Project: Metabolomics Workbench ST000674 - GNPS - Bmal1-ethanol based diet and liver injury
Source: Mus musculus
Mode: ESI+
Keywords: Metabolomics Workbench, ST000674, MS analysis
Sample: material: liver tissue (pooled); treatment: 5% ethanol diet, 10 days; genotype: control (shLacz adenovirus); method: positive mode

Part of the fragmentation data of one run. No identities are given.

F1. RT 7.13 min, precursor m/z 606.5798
{"mz_array": [123.1118, 215.1769, 223.0482, 224.0574, 233.1922, 259.2080, 272.2064, 279.1195, 280.1154, 307.2219, 313.2750, 333.2309, 336.1756, 337.2648, 339.2901, 361.2762, 497.4407, 571.4699, 589.4766],
 "intensity_array": [2, 4, 3, 3, 3, 7, 5, 4, 4, 5, 30, 9, 5, 3, 100, 4, 3, 61, 31]}

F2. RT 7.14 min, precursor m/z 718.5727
{"mz_array": [184.0733, 577.5197, 718.5677],
 "intensity_array": [23, 76, 100]}

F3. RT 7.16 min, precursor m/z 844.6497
{"mz_array": [184.0735, 786.6010, 844.6509],
 "intensity_array": [14, 100, 18]}

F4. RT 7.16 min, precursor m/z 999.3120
{"mz_array": [221.0883, 223.0664, 267.0002, 267.9941, 281.0518, 282.0567, 297.0752, 298.0872, 341.0194, 342.0185, 355.0686, 356.0697, 371.1033, 372.1017, 415.0615, 429.0891, 430.0904, 445.1160, 446.1168, 503.1072, 504.1086, 519.1240, 519.1517, 520.1439, 726.1566, 741.2057, 964.2509, 964.2772],
 "intensity_array": [7, 5, 16, 6, 41, 11, 4, 10, 29, 20, 98, 59, 100, 64, 4, 78, 66, 68, 47, 24, 43, 4, 7, 11, 9, 4, 58, 27]}

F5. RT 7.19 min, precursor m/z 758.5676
{"mz_array": [125.0001, 184.0733, 603.5372, 617.5517, 758.5687],
 "intensity_array": [1, 30, 3, 14, 100]}

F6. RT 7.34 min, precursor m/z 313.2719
{"mz_array": [57.0391, 57.0753, 67.0593, 69.0725, 71.0870, 81.0734, 83.0886, 91.0565, 95.0858, 109.1060, 121.0282, 123.1147, 137.1313, 149.0236, 187.1695, 205.0860, 229.1492, 257.2444, 313.2761],
 "intensity_array": [1, 1, 1, 1, 2, 1, 1, 12, 2, 1, 2, 1, 1, 16, 1, 6, 1, 1, 100]}

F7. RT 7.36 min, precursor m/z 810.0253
{"mz_array": [125.0000, 184.0732, 185.0770, 668.5818, 750.5168, 785.6573],
 "intensity_array": [3, 100, 2, 3, 6, 2]}

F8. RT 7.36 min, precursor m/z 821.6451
{"mz_array": [184.0735, 185.0762, 579.5405, 652.5346, 679.5737, 680.5697, 720.5517, 763.6006, 812.6138, 813.6177],
 "intensity_array": [65, 9, 4, 2, 5, 100, 3, 12, 26, 27]}

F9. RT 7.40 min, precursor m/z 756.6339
{"mz_array": [184.0726, 236.2397, 264.2677, 282.2801, 558.5568, 576.5710, 579.5298, 594.5809, 613.5505, 614.5535, 615.5614, 738.6211, 754.1559],
 "intensity_array": [49, 4, 21, 2, 8, 34, 3, 4, 8, 12, 100, 75, 3]}

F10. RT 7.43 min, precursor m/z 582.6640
{"mz_array": [129.0513, 245.2262, 283.2374, 285.2422, 311.2466, 311.2608, 313.2749, 337.2699, 339.2782, 547.4677, 564.5469, 565.4897, 565.5283],
 "intensity_array": [4, 4, 3, 18, 7, 24, 22, 20, 4, 100, 7, 4, 11]}

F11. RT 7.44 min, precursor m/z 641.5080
{"mz_array": [95.0851, 161.1287, 171.1143, 175.1491, 185.1308, 187.1119, 189.1310, 199.1454, 209.1367, 215.1800, 227.1783, 237.1611, 267.2160, 269.2253, 283.2390, 293.2271, 311.2354, 313.2751, 339.2944, 385.2736, 575.4901, 623.4740, 623.5104, 623.5308, 641.5125],
 "intensity_array": [1, 1, 1, 1, 1, 1, 1, 1, 1, 1, 1, 1, 1, 2, 1, 5, 12, 19, 1, 4, 1, 1, 3, 1, 100]}

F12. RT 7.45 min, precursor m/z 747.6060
{"mz_array": [184.0738, 605.5513, 606.5530],
 "intensity_array": [4, 13, 100]}

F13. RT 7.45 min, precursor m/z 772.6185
{"mz_array": [184.0737, 631.5651],
 "intensity_array": [11, 100]}

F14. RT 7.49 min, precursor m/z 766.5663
{"mz_array": [184.0742, 185.0778, 186.0798, 339.2896, 361.2723, 378.2751, 389.3047, 406.3070, 575.5049, 624.5112, 625.5143, 762.6123],
 "intensity_array": [67, 5, 5, 4, 21, 3, 9, 15, 12, 3, 100, 2]}

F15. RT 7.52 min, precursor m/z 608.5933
{"mz_array": [243.2143, 261.2159, 263.2303, 309.2450, 311.2578, 313.2741, 335.2575, 337.2730, 339.2880, 341.3051, 496.2571, 573.4879, 575.5082, 591.4760, 591.4973, 591.5170, 608.5880],
 "intensity_array": [6, 8, 4, 3, 40, 37, 13, 30, 22, 8, 9, 100, 11, 4, 16, 6, 6]}

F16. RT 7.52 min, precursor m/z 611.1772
{"mz_array": [263.2376, 311.2588, 312.2628, 313.2745, 314.2779, 337.2742, 338.2783, 339.2901, 340.2936, 575.5027, 576.5056, 593.5151, 594.5166],
 "intensity_array": [3, 39, 27, 36, 26, 31, 26, 48, 40, 31, 100, 3, 14]}

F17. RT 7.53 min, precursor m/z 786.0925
{"mz_array": [125.0004, 184.0734],
 "intensity_array": [2, 100]}

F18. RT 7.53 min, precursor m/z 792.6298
{"mz_array": [184.0731, 185.0761, 186.0779, 187.0801, 651.5342, 788.6115, 792.6268],
 "intensity_array": [11, 5, 5, 1, 18, 1, 100]}

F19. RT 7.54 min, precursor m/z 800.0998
{"mz_array": [124.9956, 146.9807, 184.0733, 370.3447, 371.3472, 372.3293, 504.3511, 627.5123, 628.5340, 631.5714, 656.5478, 656.5733, 657.5750, 658.5768, 659.5771, 752.5203, 788.6137, 788.6564, 789.6197, 789.6516, 790.6282, 800.1025],
 "intensity_array": [4, 2, 100, 5, 5, 2, 2, 3, 3, 3, 3, 10, 15, 55, 14, 3, 24, 2, 16, 5, 3, 8]}

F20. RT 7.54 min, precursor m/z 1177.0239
{"mz_array": [311.2574, 313.2730, 337.2754, 339.2892, 549.4871, 567.4937, 575.5041, 584.5241, 593.5104, 610.5405, 1177.0269],
 "intensity_array": [10, 21, 14, 13, 38, 4, 53, 19, 9, 100, 12]}

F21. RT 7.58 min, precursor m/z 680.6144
{"mz_array": [439.2027, 495.2661, 551.3280, 607.3909, 663.4539],
 "intensity_array": [6, 22, 26, 35, 100]}

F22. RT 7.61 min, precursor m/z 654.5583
{"mz_array": [265.2519, 311.2532, 311.2766, 313.2750, 339.2895, 381.2980, 619.5317, 637.2805, 654.5648],
 "intensity_array": [3, 6, 3, 6, 72, 8, 100, 4, 71]}

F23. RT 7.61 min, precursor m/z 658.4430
{"mz_array": [109.1021, 133.0996, 157.1077, 171.1176, 227.1802, 239.2360, 267.2179, 293.2222, 311.2339, 313.2746, 337.2689, 339.2862, 385.2751, 473.2691, 623.4209, 623.5029, 623.5344, 641.4364, 641.5115],
 "intensity_array": [3, 2, 2, 2, 6, 2, 2, 2, 6, 100, 6, 3, 19, 6, 2, 20, 5, 3, 27]}

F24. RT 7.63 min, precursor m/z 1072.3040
{"mz_array": [147.0687, 207.0330, 221.0857, 223.0621, 250.9649, 266.9997, 281.0533, 295.0986, 341.0145, 355.0706, 371.1029, 415.0328, 429.0909, 445.1172, 503.1060, 519.1391, 577.1231, 577.1394, 655.5607, 799.1936, 815.2094, 1021.2585, 1037.2643, 1055.6965, 1072.3014],
 "intensity_array": [1, 1, 1, 1, 1, 2, 6, 1, 6, 22, 16, 1, 13, 11, 6, 4, 1, 1, 1, 1, 1, 1, 11, 1, 100]}

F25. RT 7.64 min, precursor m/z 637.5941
{"mz_array": [95.0867, 121.1018, 135.1171, 245.2266, 246.2299, 263.2372, 264.2408, 265.2528, 266.2561, 337.2724, 338.2763, 339.2884, 340.2917, 528.4849, 546.4966, 601.5191, 602.5193, 620.5300],
 "intensity_array": [2, 3, 3, 4, 3, 8, 6, 4, 3, 63, 66, 60, 66, 5, 3, 5, 100, 31]}

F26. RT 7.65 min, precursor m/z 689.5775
{"mz_array": [69.0716, 121.1021, 135.1185, 163.1428, 173.1326, 184.0728, 199.1460, 203.1785, 204.1867, 215.1811, 216.1823, 265.2507, 266.2617, 296.2535, 297.2430, 313.2485, 314.2611, 315.2617, 316.2630, 338.2729, 339.2897, 340.2946, 341.2957, 342.3005, 387.2911, 388.2960, 389.2968, 390.2957, 503.3199, 548.5470, 548.5730, 654.5476, 672.5542, 689.5809],
 "intensity_array": [1, 1, 2, 1, 1, 2, 2, 2, 2, 1, 2, 2, 1, 2, 1, 5, 6, 4, 3, 2, 9, 19, 23, 7, 4, 13, 15, 9, 1, 3, 2, 27, 62, 100]}

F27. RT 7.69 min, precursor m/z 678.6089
{"mz_array": [59.0642, 60.0692, 60.0864, 219.2063, 294.2849, 337.2683, 339.2896, 339.3066, 355.2671, 379.2838, 380.2837, 381.2900, 580.5310, 600.5100, 601.5150, 618.1659, 642.6239, 643.5252, 643.5682, 660.6284, 660.6695, 661.5222],
 "intensity_array": [100, 8, 15, 5, 4, 21, 15, 5, 8, 10, 34, 19, 19, 6, 46, 22, 17, 23, 6, 9, 10, 37]}

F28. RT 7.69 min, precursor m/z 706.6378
{"mz_array": [88.0783, 88.1139, 184.0720, 185.0826, 263.2461, 282.2863, 308.3084, 313.2732, 314.2756, 315.2808, 339.2896, 341.3000, 392.2906, 393.2940, 394.3008, 565.5544, 646.4460, 671.5607, 688.6188, 688.6403, 689.5640, 689.6028],
 "intensity_array": [8, 63, 19, 3, 2, 4, 2, 17, 15, 12, 7, 4, 7, 4, 7, 100, 4, 11, 4, 2, 6, 3]}

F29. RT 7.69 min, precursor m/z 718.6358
{"mz_array": [100.1137, 184.0736, 265.2549, 319.1933, 320.1984, 577.5191, 603.5201, 603.5469, 658.4769, 718.6269],
 "intensity_array": [16, 9, 3, 8, 5, 100, 2, 5, 16, 63]}

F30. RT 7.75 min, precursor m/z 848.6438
{"mz_array": [184.0732, 185.0769, 549.4847, 575.4968, 577.5180, 651.5364, 707.6035, 761.5894, 789.6229, 790.6210, 792.5520, 848.6439],
 "intensity_array": [13, 2, 4, 3, 3, 8, 9, 4, 6, 47, 4, 100]}
